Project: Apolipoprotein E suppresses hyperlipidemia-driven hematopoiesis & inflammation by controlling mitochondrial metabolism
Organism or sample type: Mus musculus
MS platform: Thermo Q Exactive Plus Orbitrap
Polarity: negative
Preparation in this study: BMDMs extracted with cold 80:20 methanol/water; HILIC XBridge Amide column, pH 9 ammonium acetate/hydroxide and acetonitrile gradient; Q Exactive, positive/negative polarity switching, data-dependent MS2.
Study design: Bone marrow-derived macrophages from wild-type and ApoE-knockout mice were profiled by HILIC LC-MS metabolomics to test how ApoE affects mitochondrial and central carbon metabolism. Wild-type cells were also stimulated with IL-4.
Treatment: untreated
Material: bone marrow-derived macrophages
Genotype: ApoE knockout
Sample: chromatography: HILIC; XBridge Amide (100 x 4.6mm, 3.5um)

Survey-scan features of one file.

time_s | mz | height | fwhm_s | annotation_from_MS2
233 | 289.1214 | 2.3e6 | 5 |
233 | 265.1481 | 2.2e6 | 7 |
233 | 285.2073 | 2.1e6 | 7 |
233 | 289.1295 | 2.0e6 | 8 |
233 | 227.0927 | 1.6e6 | 8 |
233 | 213.0770 | 1.6e6 | 8 |
233 | 287.2229 | 1.4e6 | 8 |
233 | 245.1395 | 1.4e6 | 10 |
233 | 229.1082 | 1.3e6 | 8 |
233 | 245.1759 | 1.3e6 | 8 |
233 | 231.1238 | 1.3e6 | 8 |
233 | 259.1551 | 1.3e6 | 8 |
233 | 217.1446 | 1.2e6 | 8 |
233 | 365.1182 | 1.2e6 | 5 |
233 | 271.1916 | 1.2e6 | 8 |
233 | 287.1501 | 1.1e6 | 8 |
233 | 251.1325 | 1.1e6 | 7 |
233 | 885.5572 | 1.1e6 | 5 |
235 | 173.1185 | 3.2e7 | 8 |
235 | 129.0559 | 1.1e7 | 7 |
235 | 185.1185 | 1.0e7 | 7 |
235 | 157.0508 | 3.3e6 | 8 |
235 | 129.0922 | 2.1e6 | 10 |
235 | 242.1764 | 2.0e6 | 7 |
235 | 243.1602 | 1.9e6 | 10 |
235 | 243.1239 | 1.8e6 | 10 |
235 | 215.0927 | 1.7e6 | 10 |
235 | 257.1760 | 1.7e6 | 8 |
235 | 189.1134 | 1.7e6 | 7 |
235 | 241.1084 | 1.4e6 | 8 |
235 | 231.1602 | 1.3e6 | 8 |
235 | 261.1344 | 1.3e6 | 8 |
235 | 273.1344 | 1.2e6 | 8 |
235 | 289.1658 | 1.2e6 | 17 |
236 | 159.1028 | 6.1e6 | 8 |
236 | 82.9545 | 2.9e6 | 12 |
238 | 201.0258 | 1.1e6 | 20 |
240 | 217.0032 | 1.7e6 | 22 |
241 | 155.0019 | 5.6e6 | 92 |
241 | 89.0247 | 3.1e6 | 50 |
241 | 61.0180 | 2.7e6 | 99 |
243 | 61.9883 | 3.1e7 | 5 |
243 | 119.0351 | 1.1e7 | 92 |
243 | 116.0718 | 1.6e6 | 398 | C5H10NO2-
247 | 60.0171 | 4.6e6 | 7 |
250 | 61.9883 | 7.7e7 | 9 |
250 | 209.9410 | 1.1e6 | 27 |
252 | 61.9883 | 1.2e8 | 8 |
252 | 243.8994 | 7.8e7 | 44 |
252 | 60.0171 | 4.4e6 | 10 |
252 | 247.8925 | 3.8e6 | 38 |
252 | 246.8951 | 1.2e6 | 41 |
252 | 209.9389 | 1.2e6 | 32 |
253 | 89.0247 | 2.6e6 | 13 |
257 | 209.9492 | 1.8e8 | 34 |
257 | 244.8973 | 2.3e7 | 43 |
257 | 146.9661 | 1.3e7 | 36 |
257 | 198.9045 | 5.1e6 | 31 |
257 | 240.9250 | 2.0e6 | 26 |
257 | 225.9268 | 1.5e6 | 36 |
257 | 199.9020 | 1.3e6 | 22 |
257 | 201.0771 | 1.2e6 | 27 |
257 | 249.8921 | 1.2e6 | 43 |
257 | 240.9023 | 1.1e6 | 36 |
258 | 60.0172 | 4.1e6 | 7 |
258 | 197.9066 | 3.0e6 | 27 |
260 | 61.9883 | 1.3e8 | 7 |
263 | 61.9883 | 1.2e8 | 7 |
263 | 89.0247 | 2.6e6 | 16 |
269 | 124.9841 | 1.8e6 | 38 |
269 | 63.9926 | 1.3e6 | 38 |
272 | 161.9138 | 9.9e6 | 39 |
274 | 61.9883 | 1.2e8 | 7 |
274 | 61.0182 | 2.3e6 | 7 |
275 | 121.0296 | 4.2e6 | 10 |
275 | 162.9139 | 1.1e6 | 39 |
277 | 61.9883 | 1.2e8 | 17 |
277 | 162.9401 | 3.7e6 | 45 |
286 | 60.0171 | 4.3e6 | 22 |
291 | 128.0355 | 1.3e6 | 257 | C5H6NO3-
293 | 134.8948 | 2.0e7 | 28 |
293 | 136.8919 | 7.0e6 | 28 |
293 | 135.8949 | 2.1e6 | 28 |
302 | 65.0145 | 1.8e6 | 271 |
303 | 60.0171 | 4.1e6 | 7 |
303 | 115.0038 | 2.4e6 | 26 | C4H3O4-
303 | 89.0247 | 2.3e6 | 17 |
303 | 69.0095 | 1.4e6 | 259 |
308 | 301.0519 | 1.3e6 | 115 |
312 | 116.9287 | 1.2e6 | 59 |
317 | 60.0171 | 4.2e6 | 19 |
319 | 159.0664 | 2.8e6 | 86 |
320 | 171.1029 | 1.1e7 | 45 |
320 | 265.0750 | 3.2e6 | 112 |
320 | 159.1028 | 2.3e6 | 45 |
322 | 134.8948 | 7.4e6 | 10 |
322 | 80.9171 | 3.1e6 | 10 |
322 | 78.9192 | 2.8e6 | 10 |
322 | 89.0247 | 2.2e6 | 9 |
329 | 157.0871 | 4.9e6 | 52 |
329 | 78.9192 | 3.6e6 | 14 |
331 | 155.0020 | 5.0e6 | 28 |
341 | 121.0296 | 1.7e7 | 60 |
341 | 60.0171 | 4.3e6 | 22 |
341 | 183.1028 | 1.1e6 | 57 |
343 | 78.9192 | 3.6e6 | 7 |
343 | 89.0247 | 2.7e6 | 21 |
343 | 131.0715 | 1.6e6 | 10 |
346 | 60.0171 | 4.2e6 | 8 |
348 | 145.0508 | 2.3e7 | 36 |
348 | 145.0871 | 3.0e6 | 69 |
350 | 119.0351 | 1.0e7 | 43 |
353 | 173.1185 | 1.2e7 | 57 |
358 | 143.0715 | 3.7e6 | 39 |
360 | 227.1291 | 2.2e6 | 17 |
362 | 241.1447 | 1.8e6 | 27 |
363 | 229.1446 | 2.3e6 | 16 |
365 | 185.0821 | 2.7e6 | 38 |
365 | 189.1134 | 1.4e6 | 43 |
369 | 133.0508 | 3.4e6 | 32 |
372 | 157.0508 | 4.5e6 | 34 |
374 | 203.0927 | 2.1e6 | 33 |
375 | 87.0090 | 3.6e6 | 19 |
375 | 187.0978 | 2.0e6 | 44 |
375 | 131.0351 | 1.1e6 | 33 |
377 | 129.0559 | 2.5e6 | 10 |
381 | 131.0715 | 5.2e6 | 39 |
382 | 119.0351 | 1.1e7 | 58 |
382 | 89.0247 | 3.4e6 | 39 |
384 | 171.0665 | 3.3e6 | 36 |
384 | 159.1028 | 2.3e6 | 31 |
386 | 141.0171 | 2.7e7 | 113 |
386 | 156.9910 | 1.1e7 | 122 |
386 | 60.0171 | 4.2e6 | 14 |
386 | 201.0257 | 1.2e6 | 72 |
387 | 87.0090 | 3.4e6 | 10 |
387 | 217.0032 | 1.9e6 | 72 |
389 | 117.0558 | 4.7e6 | 17 |
389 | 89.0247 | 3.5e6 | 7 |
392 | 155.0019 | 5.5e6 | 37 |
392 | 129.0559 | 4.4e6 | 15 |
392 | 134.8948 | 2.5e6 | 5 |
392 | 94.9809 | 1.1e6 | 27 |
394 | 89.0247 | 3.7e6 | 15 |
396 | 88.0407 | 1.4e6 | 255 | C3H6NO2-
396 | 158.9392 | 1.3e6 | 31 |
403 | 163.8405 | 6.9e6 | 10 |
403 | 60.0171 | 3.9e6 | 8 |
403 | 167.8345 | 2.3e6 | 10 |
403 | 160.9357 | 2.0e6 | 17 |
403 | 138.9877 | 1.4e6 | 15 |
404 | 164.8392 | 1.2e7 | 12 |
404 | 162.8427 | 8.7e6 | 12 |
404 | 166.8358 | 6.1e6 | 10 |
404 | 105.0172 | 4.9e6 | 12 |
404 | 104.0208 | 1.9e6 | 12 |
404 | 168.8323 | 1.4e6 | 12 |
406 | 60.0171 | 4.0e6 | 29 |
406 | 121.0314 | 2.0e6 | 21 |
408 | 134.8948 | 1.0e7 | 5 |
408 | 136.8919 | 3.2e6 | 5 |
408 | 140.9942 | 1.7e6 | 10 |
408 | 135.8949 | 1.1e6 | 5 |
411 | 128.8923 | 1.1e6 | 12 |
413 | 174.9644 | 3.9e6 | 12 |
413 | 92.9281 | 2.0e6 | 12 |
413 | 108.9020 | 1.8e6 | 12 |
413 | 94.9251 | 1.4e6 | 10 |
413 | 176.9615 | 1.4e6 | 12 |
413 | 200.9608 | 1.1e6 | 10 |
415 | 110.8991 | 1.4e6 | 12 |
416 | 94.9906 | 1.4e6 | 9 |
423 | 61.9883 | 2.9e6 | 11 |
423 | 92.9281 | 1.6e6 | 11 |
427 | 89.0247 | 3.0e6 | 9 |
429 | 70.9462 | 1.6e6 | 16 |
429 | 72.9433 | 1.2e6 | 14 |
436 | 89.0247 | 4.5e6 | 11 |
436 | 94.9906 | 2.6e6 | 23 |
438 | 61.9883 | 4.2e6 | 9 |
438 | 72.9433 | 1.6e6 | 9 |
450 | 61.9883 | 1.2e7 | 17 |
450 | 89.0247 | 7.6e6 | 14 |
455 | 72.9433 | 3.8e6 | 21 |
458 | 140.9760 | 1.4e6 | 42 |
458 | 142.9730 | 1.4e6 | 42 |
458 | 87.9729 | 1.2e6 | 42 |
458 | 116.0354 | 1.1e6 | 15 |
460 | 132.8680 | 2.2e6 | 20 |
462 | 70.9462 | 5.5e6 | 24 |
463 | 61.9883 | 1.9e7 | 20 |
463 | 72.9433 | 4.3e6 | 10 |
465 | 117.0194 | 7.8e6 | 24 | C4H5O4-
465 | 164.0122 | 2.3e6 | 17 |
465 | 134.8654 | 1.9e6 | 25 |
467 | 128.0354 | 5.1e7 | 22 | C5H6NO3-
467 | 132.8679 | 2.5e6 | 10 |
467 | 116.0354 | 1.7e6 | 25 |
467 | 131.0351 | 1.6e6 | 29 |
467 | 132.0126 | 1.1e6 | 8 |
